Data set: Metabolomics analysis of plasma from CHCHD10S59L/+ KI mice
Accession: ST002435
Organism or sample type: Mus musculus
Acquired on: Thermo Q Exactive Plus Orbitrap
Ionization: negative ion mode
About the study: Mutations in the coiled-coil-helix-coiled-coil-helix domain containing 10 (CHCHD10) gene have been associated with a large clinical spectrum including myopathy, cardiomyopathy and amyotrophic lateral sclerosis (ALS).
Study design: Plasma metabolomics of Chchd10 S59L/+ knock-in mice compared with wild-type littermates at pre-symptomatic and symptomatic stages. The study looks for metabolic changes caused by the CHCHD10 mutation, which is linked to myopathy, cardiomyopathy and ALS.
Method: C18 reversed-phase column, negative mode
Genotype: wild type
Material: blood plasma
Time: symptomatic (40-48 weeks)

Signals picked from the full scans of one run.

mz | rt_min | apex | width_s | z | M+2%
420.850 | 0.88 | 3.5e5 | 1 | - | -
113.925 | 0.88 | 3.5e5 | 2 | - | -
500.856 | 0.88 | 3.2e5 | 1 | - | -
182.012 | 0.88 | 2.3e5 | 2 | - | -
372.082 | 0.88 | 1.9e5 | 1 | - | -
425.081 | 0.88 | 1.7e5 | 3 | - | -
456.847 | 0.88 | 1.0e6 | 1 | - | -
209.030 | 0.88 | 9.1e5 | 2 | - | -
158.925 | 0.88 | 8.8e5 | 1 | - | -
371.948 | 0.88 | 8.2e5 | 2 | - | -
274.105 | 0.88 | 7.6e5 | 2 | - | -
102.956 | 0.88 | 7.1e5 | 1 | - | -
412.966 | 0.88 | 7.1e5 | 2 | - | -
322.083 | 0.88 | 7.0e5 | 2 | - | -
292.924 | 0.88 | 7.0e5 | 1 | - | -
178.884 | 0.88 | 6.5e5 | 1 | - | -
554.824 | 0.88 | 6.4e5 | 1 | - | -
197.895 | 0.88 | 6.2e5 | 1 | - | -
176.056 | 0.88 | 5.1e5 | 1 | - | -
318.877 | 0.88 | 4.8e5 | 1 | - | -
382.104 | 0.88 | 4.8e5 | 1 | - | -
273.025 | 0.88 | 4.2e5 | 1 | - | -
267.945 | 0.88 | 4.1e5 | 1 | - | -
452.050 | 0.88 | 3.6e5 | 1 | - | -
488.795 | 0.88 | 3.5e5 | 1 | - | -
402.878 | 0.88 | 3.5e5 | 1 | - | -
104.953 | 0.88 | 3.4e5 | 2 | - | -
254.989 | 0.88 | 3.2e5 | 2 | - | -
349.966 | 0.88 | 3.2e5 | 2 | - | -
507.881 | 0.88 | 3.1e5 | 1 | - | -
231.955 | 0.88 | 3.1e5 | 2 | - | -
491.908 | 0.88 | 3.1e5 | 1 | - | -
608.753 | 0.88 | 2.9e5 | 1 | - | -
234.900 | 0.88 | 2.5e5 | 1 | - | -
257.055 | 0.88 | 2.4e5 | 2 | - | -
352.094 | 0.88 | 2.4e5 | 1 | - | -
301.045 | 0.88 | 2.3e5 | 1 | - | -
169.954 | 0.88 | 2.1e5 | 2 | - | -
286.081 | 0.88 | 2.0e5 | 1 | - | -
122.906 | 0.88 | 1.6e5 | 2 | - | -
272.055 | 0.88 | 1.6e5 | 1 | - | -
223.046 | 0.89 | 9.0e5 | 2 | - | -
324.094 | 0.89 | 6.9e5 | 2 | - | -
353.090 | 0.89 | 6.9e5 | 1 | - | -
348.820 | 0.89 | 6.7e5 | 1 | - | -
339.898 | 0.89 | 6.3e5 | 1 | - | -
381.085 | 0.89 | 5.3e5 | 1 | - | -
332.846 | 0.89 | 4.1e5 | 1 | - | -
294.070 | 0.89 | 3.9e5 | 2 | - | -
256.877 | 0.89 | 3.7e5 | 1 | - | -
334.992 | 0.89 | 3.7e5 | 2 | - | -
368.836 | 0.89 | 3.6e5 | 1 | - | -
149.008 | 0.89 | 3.3e5 | 2 | - | -
383.967 | 0.89 | 3.2e5 | 1 | - | -
191.019 | 0.89 | 3.0e5 | 2 | - | -
440.027 | 0.89 | 2.9e5 | 1 | - | -
191.986 | 0.89 | 2.8e5 | 2 | - | -
179.019 | 0.89 | 2.6e5 | 2 | - | -
403.794 | 0.89 | 2.5e5 | 1 | - | -
343.892 | 0.89 | 1.6e5 | 2 | - | -
172.899 | 0.89 | 1.1e6 | 2 | - | -
305.918 | 0.89 | 9.5e5 | 2 | - | -
136.917 | 0.89 | 9.4e5 | 2 | - | -
228.861 | 0.89 | 8.1e5 | 1 | - | -
341.895 | 0.89 | 7.3e5 | 1 | - | -
230.858 | 0.89 | 6.9e5 | 1 | - | -
380.006 | 0.89 | 6.7e5 | 2 | - | -
261.806 | 0.89 | 5.7e5 | 1 | - | -
256.895 | 0.89 | 5.3e5 | 2 | - | -
350.817 | 0.89 | 5.2e5 | 1 | - | -
221.863 | 0.89 | 4.5e5 | 2 | - | -
319.812 | 0.89 | 4.3e5 | 1 | - | -
168.857 | 0.89 | 4.2e5 | 2 | - | -
227.944 | 0.89 | 4.1e5 | 2 | - | -
188.865 | 0.89 | 4.0e5 | 1 | - | -
286.820 | 0.89 | 3.9e5 | 1 | - | -
288.817 | 0.89 | 3.9e5 | 1 | - | -
138.914 | 0.89 | 3.4e5 | 1 | - | -
353.037 | 0.89 | 3.3e5 | 2 | - | -
321.809 | 0.89 | 3.3e5 | 1 | - | -
272.843 | 0.89 | 3.3e5 | 2 | - | -
234.869 | 0.89 | 3.2e5 | 1 | - | -
270.846 | 0.89 | 3.1e5 | 1 | - | -
379.083 | 0.89 | 2.2e5 | 2 | - | -
174.886 | 0.89 | 2.2e5 | 2 | - | -
316.981 | 0.89 | 2.0e5 | 2 | - | -
189.988 | 0.89 | 8.5e5 | 2 | - | -
152.883 | 0.89 | 6.9e5 | 2 | - | -
150.886 | 0.89 | 6.3e5 | 2 | - | -
211.970 | 0.89 | 4.8e5 | 2 | - | -
158.846 | 0.89 | 4.7e5 | 6 | - | -
166.860 | 0.89 | 4.5e5 | 1 | - | -
258.057 | 0.89 | 3.3e5 | 3 | - | -
192.988 | 0.89 | 2.4e5 | 2 | - | -
288.966 | 0.89 | 2.0e5 | 1 | - | -
182.834 | 0.89 | 2.0e5 | 2 | - | -
112.895 | 0.90 | 5.9e5 | 3 | - | -
271.034 | 0.90 | 3.1e5 | 4 | - | -
190.861 | 0.90 | 2.3e5 | 1 | - | -
256.059 | 0.90 | 7.7e5 | 3 | - | -
